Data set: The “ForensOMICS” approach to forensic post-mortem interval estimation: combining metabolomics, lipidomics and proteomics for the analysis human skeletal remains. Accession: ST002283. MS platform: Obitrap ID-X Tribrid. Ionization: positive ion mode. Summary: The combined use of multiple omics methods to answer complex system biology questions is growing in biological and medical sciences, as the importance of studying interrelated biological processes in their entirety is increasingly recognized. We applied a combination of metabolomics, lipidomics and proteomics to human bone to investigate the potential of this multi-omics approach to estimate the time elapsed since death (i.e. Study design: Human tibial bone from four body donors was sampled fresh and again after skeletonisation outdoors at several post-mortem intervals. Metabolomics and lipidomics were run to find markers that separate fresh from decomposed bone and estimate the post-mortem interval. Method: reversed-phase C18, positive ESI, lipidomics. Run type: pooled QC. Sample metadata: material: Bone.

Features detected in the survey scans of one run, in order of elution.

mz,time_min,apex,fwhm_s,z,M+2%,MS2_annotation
920.6899,2.87,3.2e6,5,1,17,
747.5360,2.90,1.6e7,7,2,-,
876.6635,2.90,3.5e6,6,1,15,
482.3260,2.90,2.7e6,5,1,-,
725.5227,2.95,1.7e7,7,2,-,
431.3860,2.95,4.5e6,6,1,4,
832.6372,2.95,2.7e6,6,1,-,
703.5095,3.01,1.8e7,7,2,-,
628.1962,3.01,1.1e7,5,1,40,
656.2278,3.01,8.4e6,5,1,44,
788.6108,3.01,3.0e6,4,1,-,
371.1030,3.01,2.4e6,5,1,19,
681.4961,3.03,2.2e7,6,2,-,
659.4832,3.05,1.5e7,8,2,-,
637.4700,3.09,1.7e7,6,2,-,
615.4566,3.13,1.8e7,7,2,-,
1168.8519,3.17,5.5e6,3,1,26,
747.4670,3.17,5.5e6,3,1,11,
616.4598,3.17,3.9e6,8,-,-,
523.3620,3.17,2.6e6,5,-,-,
1173.8074,3.17,2.5e6,2,1,-,
742.5117,3.18,1.4e7,5,1,12,
593.4434,3.18,1.1e7,6,2,-,
571.4303,3.23,9.2e6,6,2,-,
549.4174,3.27,6.0e6,9,2,-,
1080.8001,3.28,8.0e6,3,1,21,
665.4982,3.28,6.4e6,3,1,-,
413.3256,3.28,6.1e6,2,1,-,
589.4455,3.28,5.6e6,6,1,8,
1124.8261,3.28,4.8e6,3,1,25,
549.3777,3.28,4.0e6,5,1,-,
631.4560,3.28,2.7e6,5,1,-,
614.4850,3.28,2.5e6,9,-,-,
1085.7554,3.28,2.5e6,2,1,-,
693.4565,3.32,2.5e6,5,1,-,
1036.7731,3.34,6.3e6,5,1,23,
691.5137,3.34,5.9e6,7,1,11,
527.4043,3.37,5.6e6,7,2,-,
992.7469,3.37,5.5e6,5,-,-,
505.3916,3.40,5.9e6,5,2,-,
993.7502,3.40,3.0e6,5,-,-,
948.7211,3.46,5.0e6,6,1,19,
483.3782,3.46,2.7e6,7,2,-,
702.2153,3.54,1.3e7,5,1,42,
730.2468,3.54,6.3e6,3,1,52,
904.6945,3.54,4.3e6,6,1,-,
860.6680,3.60,4.5e6,5,1,16,
816.6420,3.65,3.8e6,4,1,14,C42H90NO13+
772.6162,3.72,3.4e6,5,1,14,
386.3437,3.81,2.4e6,6,1,-,
408.3256,3.82,3.8e6,3,1,-,
440.3284,3.82,3.2e6,3,1,30,
615.4604,3.83,3.0e7,8,1,-,C36H64NaO6+
589.4454,3.83,2.1e7,4,1,8,
633.4718,3.83,4.2e6,5,1,11,C36H66NaO7+
671.4877,3.83,3.1e6,3,1,-,
835.5888,3.83,3.0e6,6,1,12,
563.4298,3.83,2.6e6,4,1,-,
728.5902,3.83,2.6e6,4,1,-,
819.5970,3.83,2.4e6,4,1,12,
575.4684,3.87,2.6e6,15,1,-,
610.5055,3.95,2.5e6,13,1,-,C36H68NO6+
1013.6106,3.98,2.4e6,6,1,22,
617.4762,3.99,8.9e6,6,1,-,
612.5212,3.99,4.8e6,8,1,12,C36H70NO6+
352.3588,4.04,1.6e7,4,1,4,
640.5521,4.04,4.5e6,10,1,11,
638.5372,4.04,4.0e6,11,1,-,
368.4269,4.04,3.3e6,6,1,-,
724.5968,4.08,3.1e6,6,1,-,
681.9979,4.15,6.7e6,2,-,-,
659.9850,4.15,6.1e6,9,-,-,
593.4436,4.15,5.6e6,14,1,-,
637.9718,4.15,5.5e6,9,-,-,
791.5615,4.15,4.4e6,2,2,-,
667.9824,4.15,4.0e6,2,-,-,
734.0217,4.15,3.6e6,2,1,-,
527.4041,4.15,3.4e6,3,-,-,
813.5749,4.15,3.3e6,2,2,-,
579.4277,4.15,3.2e6,23,2,-,
748.5387,4.15,3.0e6,2,-,-,
570.4589,4.15,2.9e6,2,1,-,
614.4852,4.15,2.8e6,2,1,-,
535.4016,4.15,2.8e6,4,-,-,
835.5880,4.15,2.6e6,3,2,-,
777.5459,4.15,2.5e6,2,2,-,
601.9428,4.15,2.5e6,14,1,-,
577.4841,4.23,3.1e6,7,1,10,
776.2340,4.26,6.9e6,6,1,59,
804.2652,4.26,3.0e6,6,1,54,
464.3749,4.44,1.4e7,5,1,6,
419.3174,4.44,9.2e6,22,1,4,
441.2992,4.44,5.7e6,22,1,5,
640.5524,4.75,8.7e6,4,1,9,
577.4839,4.76,4.8e6,6,1,7,C36H65O5+
617.4765,4.77,3.5e7,5,1,9,
612.5211,4.77,5.8e6,8,1,11,C36H70NO6+
639.4587,4.77,5.0e6,3,1,9,
441.2992,4.77,2.7e6,5,-,-,
857.6010,5.12,2.5e6,6,-,-,
850.2525,5.24,5.4e6,5,1,64,
878.2836,5.24,3.4e6,3,1,71,
675.5452,5.28,1.2e7,7,1,-,C37H75N2O6P [M+H]+
701.5609,5.42,9.4e6,7,1,9,SM 34:2;O2; C39H77N2O6P [M+H]+
472.4377,5.42,2.9e6,6,1,-,
792.6588,5.46,3.0e6,6,1,15,
799.5595,5.46,2.8e6,9,-,-,
696.5788,5.46,2.4e6,5,1,12,
604.5062,5.47,4.2e6,6,1,11,C36H66N3O4+
702.5372,5.50,2.6e6,2,-,-,
792.5647,5.50,2.5e6,9,1,-,
1036.7731,5.50,2.4e6,5,1,26,
1080.7994,5.50,2.4e6,2,1,24,
431.3535,5.55,1.7e7,6,1,6,C28H47O3+
476.4115,5.55,3.5e6,5,1,-,
778.0478,5.55,2.5e6,3,2,-,
531.4090,5.71,3.4e7,5,1,5,
576.4666,5.71,2.4e7,4,1,6,C32H66NO5S+
553.3909,5.71,8.6e6,6,1,7,
678.5677,5.71,2.5e6,8,-,-,
689.5607,5.88,7.3e6,6,1,11,
678.5684,6.02,2.9e6,7,1,-,
719.5715,6.05,2.7e6,6,1,17,C39H79N2O7P [M+H]+
924.2708,6.21,3.5e6,6,1,83,
588.5110,6.25,1.6e7,6,1,8,
744.2620,6.32,3.0e6,5,1,45,
992.7462,6.35,2.8e6,3,-,-,
948.7205,6.35,2.7e6,3,1,-,
904.6939,6.35,2.7e6,6,-,-,
860.6673,6.35,2.7e6,6,1,27,
1036.7731,6.35,2.5e6,3,-,-,
654.5682,6.35,2.4e6,6,1,-,
706.5852,6.41,5.5e6,5,1,-,
1168.8518,6.41,3.0e6,4,-,-,
725.5582,6.43,2.1e7,6,1,11,
703.5762,6.44,3.0e8,5,1,10,
1124.8253,6.44,3.2e6,4,-,-,
1080.7993,6.44,3.0e6,4,-,-,
732.5543,6.48,4.8e6,6,1,10,
729.5920,6.57,5.0e6,6,1,11,C41H81N2O6P [M+H]+
1194.8186,6.60,3.7e6,5,1,36,
824.6617,6.60,2.5e6,5,1,-,
758.5704,6.69,9.1e6,7,1,14,C42H81NO8P+
622.5417,6.73,2.5e6,5,1,18,
784.5861,6.76,2.4e6,6,1,21,
705.5921,6.79,3.0e7,6,1,-,C39H82N2O6P+
510.4895,6.79,4.1e6,5,1,-,Cer 32:1;O2; C32H63NO3 [M+H]+
492.4792,6.79,4.1e6,5,-,-,
858.1020,6.79,3.9e6,3,1,-,
563.5047,6.79,2.9e6,4,1,-,
836.5905,6.79,2.4e6,3,-,-,
707.5985,6.82,3.2e6,6,-,-,
536.5049,6.90,3.9e6,6,1,8,
518.4943,6.91,2.5e6,6,1,-,C34H64NO2+
536.1666,6.93,3.8e6,6,1,32,
717.5920,6.97,1.3e7,6,1,11,
999.2912,7.01,3.5e6,4,1,60,
998.2903,7.02,3.2e6,5,-,-,
964.7810,7.15,5.1e6,6,1,-,
1036.7731,7.15,4.0e6,4,1,20,
938.7636,7.15,3.5e6,4,1,21,
978.7612,7.15,3.5e6,4,1,-,
980.7761,7.15,3.2e6,5,1,-,
621.5442,7.15,2.9e6,3,1,-,
954.7595,7.15,2.8e6,3,1,-,
1008.7414,7.15,2.5e6,4,1,29,
584.5024,7.15,2.4e6,3,1,-,
824.6618,7.15,2.4e6,7,1,-,
936.7500,7.16,6.1e6,8,1,-,
962.7665,7.16,5.1e6,11,1,-,
908.7195,7.16,4.1e6,4,1,-,
1124.8258,7.16,3.9e6,4,1,19,
1080.7993,7.16,3.7e6,5,1,23,
1168.8522,7.16,3.3e6,3,1,31,
992.7459,7.16,3.1e6,6,1,47,
934.7353,7.16,3.0e6,10,1,-,
818.2806,7.16,2.8e6,4,1,55,
952.7451,7.16,2.4e6,5,1,-,
662.5021,7.24,2.6e6,4,1,-,
524.5053,7.27,2.4e6,6,1,-,C33H65NO3 [M+H]+
682.5996,7.31,2.5e6,8,1,18,
734.5710,7.37,2.0e7,6,1,12,
731.6079,7.45,5.0e7,5,1,12,C41H84N2O6P+
760.5865,7.45,4.7e7,5,1,14,C42H82NO8P [M+H]+
548.3948,7.51,2.6e6,6,-,-,
563.0700,7.51,2.6e6,15,-,-,
646.4702,7.51,2.5e6,4,-,-,
946.7705,7.52,2.6e6,9,1,-,
757.6233,7.53,3.5e6,7,1,12,SM 38:2;O2; C43H85N2O6P [M+H]+
578.0798,7.53,2.7e6,4,-,-,
608.5266,7.60,2.6e6,3,1,-,
786.6022,7.62,7.6e6,6,1,-,C44H85NO8P+
1072.3091,7.66,2.6e6,5,1,85,
538.5209,7.75,5.9e7,5,1,8,Cer 34:1;O2; C34H67NO3 [M+H]+
520.5105,7.75,4.4e7,5,1,7,C34H66NO2+
560.5027,7.75,1.1e7,5,1,8,
1098.0154,7.75,2.7e6,4,1,26,
610.1856,7.77,4.6e6,5,1,45,
733.6238,7.78,8.1e6,4,1,12,C41H85N2O6P [M+H]+
992.7473,7.78,5.5e6,3,1,-,
